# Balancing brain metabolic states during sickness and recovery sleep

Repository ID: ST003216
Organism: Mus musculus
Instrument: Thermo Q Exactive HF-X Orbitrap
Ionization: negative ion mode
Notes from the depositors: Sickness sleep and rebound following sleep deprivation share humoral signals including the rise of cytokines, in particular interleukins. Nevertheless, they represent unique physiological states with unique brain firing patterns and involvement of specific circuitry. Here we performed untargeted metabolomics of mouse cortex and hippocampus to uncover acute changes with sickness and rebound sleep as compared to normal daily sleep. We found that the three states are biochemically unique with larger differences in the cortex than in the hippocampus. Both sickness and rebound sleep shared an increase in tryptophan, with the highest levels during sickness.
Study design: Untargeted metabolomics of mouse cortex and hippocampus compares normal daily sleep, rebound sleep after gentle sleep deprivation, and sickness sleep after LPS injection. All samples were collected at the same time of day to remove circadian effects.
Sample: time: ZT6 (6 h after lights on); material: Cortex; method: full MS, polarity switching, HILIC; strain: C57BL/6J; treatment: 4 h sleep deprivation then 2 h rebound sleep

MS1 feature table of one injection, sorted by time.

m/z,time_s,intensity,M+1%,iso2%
119.035,237,7.7e5,-,-
364.107,237,4.3e5,14,-
101.061,238,4.4e6,-,-
73.029,238,2.7e6,-,-
417.116,238,5.4e5,17,-
128.035,241,3.5e6,-,-
169.017,241,2.6e6,4,-
121.029,242,4.0e6,-,-
87.045,242,3.7e6,-,-
138.019,242,3.6e6,-,-
143.108,242,3.3e6,-,-
219.175,242,3.1e6,-,-
171.139,242,1.5e6,-,-
540.176,242,6.4e5,-,-
448.040,242,6.4e5,-,-
89.017,242,5.2e5,-,-
312.095,242,3.3e5,26,-
329.085,242,3.0e5,-,-
533.186,243,4.8e6,19,-
157.123,243,4.2e6,-,-
541.172,243,2.6e6,21,4
174.041,243,1.9e6,-,-
90.028,243,1.9e6,-,-
85.029,243,1.2e6,-,-
637.160,243,4.5e5,25,-
165.019,244,4.3e5,-,-
223.039,244,3.7e5,-,-
106.041,245,4.2e6,-,-
135.044,245,2.7e6,6,-
107.036,245,2.0e6,4,-
134.035,245,1.3e6,7,-
132.057,245,7.8e5,-,-
92.025,245,6.5e5,7,-
163.063,245,5.1e5,-,-
121.052,245,5.0e5,-,-
145.052,245,4.3e5,-,-
120.057,245,3.9e5,-,-
148.052,245,3.8e5,-,-
134.056,245,3.0e5,-,-
115.076,246,4.9e6,-,-
84.009,246,1.3e6,4,-
477.177,246,1.2e6,22,6
90.028,246,1.0e6,-,-
134.060,246,9.1e5,-,-
76.970,246,5.8e5,-,-
134.038,246,3.1e5,-,-
112.051,247,1.1e6,-,-
140.986,247,9.0e5,-,-
288.071,247,5.3e5,-,-
187.042,247,4.9e5,-,-
129.092,249,2.4e6,-,-
152.002,249,8.0e5,-,-
466.102,250,8.8e5,-,-
93.034,251,4.2e6,-,-
121.029,251,4.0e6,-,-
134.051,251,5.0e5,-,-
131.035,251,3.9e5,-,-
134.052,251,3.6e5,-,-
91.022,252,4.7e6,-,-
107.036,252,8.6e5,-,-
76.970,252,6.3e5,-,-
115.076,253,4.8e6,-,-
134.035,255,4.0e5,-,-
116.035,256,1.4e6,-,-
95.980,256,6.9e5,-,-
135.066,258,4.9e6,-,-
85.029,258,1.4e6,-,-
294.993,258,5.3e5,-,-
101.061,260,4.4e6,-,-
73.029,260,2.7e6,-,-
315.085,260,1.9e6,10,-
235.039,260,6.4e5,12,-
112.051,261,3.8e6,4,-
285.074,261,2.1e6,10,-
76.970,261,7.5e5,-,-
166.994,262,1.2e6,-,-
136.069,262,7.7e5,-,-
109.041,263,1.4e6,-,-
107.036,263,1.2e6,-,-
132.057,263,7.9e5,-,-
120.056,263,5.6e5,-,-
145.052,263,4.6e5,-,-
133.052,263,3.8e5,-,-
121.052,263,3.8e5,-,-
105.046,263,3.6e5,-,-
110.036,263,3.5e5,-,-
82.041,263,3.4e5,-,-
136.051,263,3.4e5,-,-
118.041,263,3.3e5,-,-
95.980,265,6.9e5,-,-
71.014,268,1.1e6,-,-
111.020,268,6.6e5,-,-
107.036,269,8.7e5,-,-
410.149,269,5.3e5,-,-
72.993,270,4.1e5,-,-
155.010,271,8.1e5,-,-
335.079,271,7.9e5,-,-
123.021,271,3.6e5,-,-
71.014,272,1.4e6,-,-
239.040,272,1.2e6,-,-
135.080,273,6.5e5,-,-
161.062,273,6.2e5,-,-
99.009,273,5.0e5,-,-
121.029,274,4.0e6,-,-
85.029,274,3.7e6,6,3
106.041,274,2.5e6,-,-
135.053,274,1.8e6,6,-
126.987,274,9.9e5,-,-
325.184,274,5.3e5,26,-
177.022,274,5.2e5,-,-
147.030,274,4.1e5,-,-
383.099,274,3.4e5,-,-
101.061,276,4.4e6,-,-
278.129,276,2.1e6,11,39
84.009,276,1.3e6,-,-
171.043,276,7.4e5,-,-
181.072,276,6.8e5,-,-
271.140,276,6.3e5,-,-
264.109,276,5.3e5,-,-
195.087,276,4.6e5,-,-
94.990,276,4.6e5,-,-
422.189,276,4.0e5,-,-
108.045,276,3.2e5,-,-
236.005,276,3.1e5,-,-
174.041,277,2.2e6,-,-
96.969,277,1.7e6,-,-
179.056,277,1.4e6,7,-
423.185,277,7.9e5,16,-
354.140,277,3.9e5,-,-
116.928,277,3.8e5,-,-
69.034,278,2.9e6,-,-
129.092,278,2.7e6,-,-
103.040,278,1.3e6,-,-
124.994,278,4.7e5,-,-
238.128,278,3.6e5,-,-
106.041,279,4.6e6,-,-
85.029,279,3.2e6,7,-
83.025,279,1.3e6,-,-
91.030,279,5.3e5,-,-
82.041,279,4.0e5,-,-
110.036,279,3.4e5,-,-
97.041,279,3.2e5,-,-
111.056,279,3.1e5,-,-
69.035,280,2.2e6,-,-
134.049,280,2.0e6,-,-
253.129,280,1.2e6,13,-
405.124,280,4.3e5,-,-
117.056,280,3.3e5,-,-
157.123,281,4.2e6,-,-
93.034,281,3.9e6,-,-
143.108,281,3.4e6,-,-
135.063,281,1.8e6,-,-
79.957,281,9.9e5,-,-
138.019,282,3.5e6,-,-
195.044,282,5.5e5,-,-
143.108,283,3.1e6,-,-
124.980,283,7.4e5,-,-
124.989,283,5.6e5,-,-
317.018,284,1.1e6,-,-
106.981,284,7.3e5,-,-
125.991,284,7.0e5,-,-
372.105,284,5.0e5,-,-
387.122,284,4.6e5,-,-
171.139,286,1.4e6,-,-
315.003,286,7.5e5,13,-
125.002,286,7.4e5,-,-
126.995,286,6.5e5,-,-
123.022,286,5.3e5,-,-
106.041,287,4.5e6,-,-
107.036,287,3.0e6,-,-
109.041,287,1.3e6,-,-
132.057,287,1.3e6,-,-
121.052,287,9.0e5,-,-
145.052,287,8.8e5,-,-
163.062,287,7.7e5,-,-
148.051,287,6.8e5,-,-
131.036,287,6.5e5,-,-
133.052,287,6.4e5,-,-
122.036,287,6.3e5,-,-
134.036,287,5.6e5,-,-
136.051,287,5.2e5,-,-
120.057,287,4.8e5,-,-
299.008,287,4.4e5,-,-
124.052,287,4.1e5,-,-
118.041,287,4.0e5,-,-
130.041,287,4.0e5,-,-
150.067,287,3.9e5,-,-
175.062,287,3.9e5,-,-
108.020,287,3.6e5,-,-
177.078,287,3.6e5,-,-
124.981,287,3.5e5,-,-
147.068,287,3.4e5,-,-
159.068,287,3.4e5,-,-
135.054,288,5.0e5,-,-
369.061,289,4.1e6,-,-
125.995,289,1.4e6,-,-
272.972,289,3.1e5,-,-
454.150,290,4.7e5,-,-
200.056,290,3.1e5,-,-
103.015,291,2.8e6,-,-
336.079,291,1.3e6,11,-
110.025,291,8.0e5,11,68
152.035,291,7.0e5,-,-
125.003,291,5.2e5,-,-
144.030,291,4.7e5,-,-
121.029,292,4.2e6,-,-
370.064,292,4.6e5,30,-
96.977,293,4.3e5,-,-
107.036,296,8.2e5,-,-
245.078,296,6.8e5,14,-
132.057,296,5.4e5,-,-
120.057,296,4.2e5,-,-
145.052,296,3.5e5,-,-
124.994,296,3.2e5,-,-
138.020,297,3.6e6,-,-
219.175,297,3.5e6,-,-
143.108,297,3.4e6,-,-
255.233,297,3.2e6,-,-
73.029,298,2.8e6,-,-
96.970,298,1.6e6,-,-
119.035,298,7.5e5,-,-
101.024,298,7.2e5,-,-
164.072,300,4.1e6,-,-
174.099,300,2.8e6,-,-
112.985,301,8.0e5,-,-
106.041,304,4.5e6,5,-
328.045,305,4.4e6,12,-
83.025,305,8.6e5,-,-
120.057,305,3.1e5,-,-
101.061,306,4.5e6,-,-
143.108,306,3.5e6,-,-
73.029,306,2.8e6,-,-
107.036,306,8.6e5,-,-
132.057,306,5.3e5,-,-
163.062,306,3.6e5,19,-
106.041,307,2.9e6,7,-
109.041,307,1.2e6,-,-
173.095,307,8.1e5,-,-
121.052,307,4.0e5,-,-
134.036,307,3.2e5,-,-
122.036,307,3.0e5,-,-
148.051,307,3.0e5,-,-
133.052,307,3.0e5,-,-
219.175,308,3.5e6,-,-
165.075,308,1.3e6,6,-
93.001,308,7.0e5,-,-
322.114,308,6.7e5,13,-
147.045,309,3.5e5,-,-
193.072,310,1.9e6,7,-
111.009,312,9.3e5,-,-
157.123,313,4.2e6,-,-
146.046,313,2.8e6,5,-
75.009,313,1.6e6,-,-
95.980,313,7.2e5,-,-
173.095,314,1.1e6,-,-
156.075,315,3.5e5,-,-
217.083,318,3.3e6,9,-
166.993,318,1.2e6,-,-
372.970,318,5.3e5,-,-
189.040,319,1.7e6,7,-
84.009,319,1.3e6,-,-
219.175,321,3.7e6,-,-
89.024,322,2.8e6,-,-
95.980,325,7.2e5,-,-
235.082,326,1.7e6,9,-
111.009,326,8.9e5,-,-
89.024,327,3.6e6,-,-
106.041,329,2.7e6,-,-
135.066,329,1.7e6,-,-
187.042,329,6.4e5,-,-
148.051,329,5.3e5,-,-
163.062,329,4.0e5,-,-
91.030,329,3.7e5,-,-
145.052,329,3.0e5,-,-
121.029,331,4.1e6,-,-
93.034,331,4.1e6,-,-
138.019,331,3.6e6,-,-
219.175,331,3.5e6,-,-
73.029,331,2.8e6,-,-
101.061,332,4.6e6,-,-
129.092,332,2.6e6,-,-
84.009,332,1.2e6,-,-
166.994,332,1.2e6,4,-
76.970,332,6.4e5,-,-
101.061,335,4.4e6,-,-
95.980,335,6.7e5,-,-
123.021,337,3.2e5,-,-
106.041,339,3.3e6,-,-
107.036,339,2.8e6,-,-
132.057,339,2.0e6,-,-
121.052,339,1.2e6,-,-
148.052,339,8.9e5,-,-
145.052,339,8.0e5,-,-
133.052,339,8.0e5,-,-
136.051,339,5.4e5,-,-
134.036,339,5.4e5,-,-
122.036,339,5.4e5,-,-
150.067,339,4.4e5,-,-
173.083,339,4.2e5,-,-
118.041,339,3.6e5,-,-
130.041,339,3.3e5,-,-
189.078,339,3.2e5,-,-
187.072,341,3.4e6,-,-
73.029,341,2.9e6,-,-
255.233,341,2.4e6,-,-
94.990,343,3.6e5,-,-
138.020,344,3.4e6,-,-
137.104,344,7.0e5,-,-
379.056,344,3.0e5,-,-
143.108,346,3.4e6,-,-
123.021,347,4.0e5,-,-
130.087,348,3.5e6,-,-
129.092,348,2.5e6,-,-
252.935,348,5.0e5,8,103
140.919,349,7.4e5,-,-
78.919,350,2.0e6,-,-
123.022,350,4.3e5,-,-
121.029,351,4.1e6,-,-
96.969,351,1.8e6,-,-
115.040,351,9.2e5,-,-
80.917,354,2.3e6,-,-
166.994,354,1.2e6,-,-
107.036,355,6.7e5,-,-
142.917,355,6.5e5,-,-
106.041,356,4.2e6,-,-
143.108,356,3.5e6,-,-
237.124,356,1.9e6,-,-
84.009,356,1.3e6,-,-
109.041,356,1.1e6,-,-
320.092,356,1.1e6,11,5
111.009,356,1.0e6,-,-
95.980,356,7.8e5,-,-
132.057,356,5.7e5,-,-
91.030,356,5.5e5,-,-
136.051,356,4.2e5,-,-
145.052,356,4.0e5,-,-
148.051,356,3.0e5,-,-
101.061,357,4.4e6,-,-
270.946,357,1.5e6,7,95
147.030,357,6.9e5,-,-
116.072,358,4.8e5,-,-
270.102,358,3.3e5,-,-
178.072,359,6.1e5,-,-
203.067,359,3.2e5,-,-
169.098,360,1.0e6,11,-
132.030,360,7.6e5,-,-
168.050,360,6.2e5,-,-
136.101,360,4.5e5,-,-
107.036,360,4.3e5,-,-
121.029,361,4.1e6,-,-
129.092,361,2.6e6,-,-
143.108,363,3.4e6,-,-
102.056,363,8.2e5,-,-
264.109,363,5.7e5,-,-
87.009,363,5.2e5,-,-
202.108,363,5.1e5,-,-
155.046,364,6.1e5,-,-
123.022,364,5.7e5,-,-
94.990,364,4.3e5,-,-
173.009,365,9.7e5,-,-
84.009,366,1.2e6,-,-
95.980,366,8.2e5,-,-
121.050,366,5.2e5,-,-
73.029,367,2.9e6,-,-
96.970,367,1.8e6,-,-
166.994,367,1.2e6,-,-
85.029,367,1.1e6,-,-
173.009,368,1.0e6,-,-
105.019,370,5.6e5,-,-
112.986,372,6.5e5,-,-
143.108,373,3.4e6,-,-
87.009,373,6.4e5,-,-
123.021,373,5.3e5,-,-
317.100,373,4.7e5,12,-
94.990,373,3.6e5,-,-
87.045,374,3.7e6,-,-
78.959,374,5.1e5,-,-
106.041,376,1.1e6,-,-
268.071,376,3.7e5,-,-
107.036,377,2.8e6,-,-
121.052,377,1.0e6,-,-
109.041,377,9.6e5,-,-
135.066,377,8.8e5,-,-
136.051,377,5.6e5,-,-
172.958,377,4.8e5,-,-
108.020,377,4.5e5,-,-
82.041,377,4.3e5,-,-
132.057,377,4.1e5,-,-
124.991,377,3.5e5,-,-
148.051,377,3.3e5,-,-
134.036,377,3.2e5,-,-
145.052,377,3.1e5,-,-
135.031,378,2.7e6,6,-
173.009,378,1.4e6,-,-
85.029,378,1.1e6,-,-
101.024,378,8.3e5,-,-
478.161,378,7.4e5,-,-
449.024,378,4.2e5,-,-
535.154,378,3.8e5,21,-
143.108,379,3.5e6,-,-
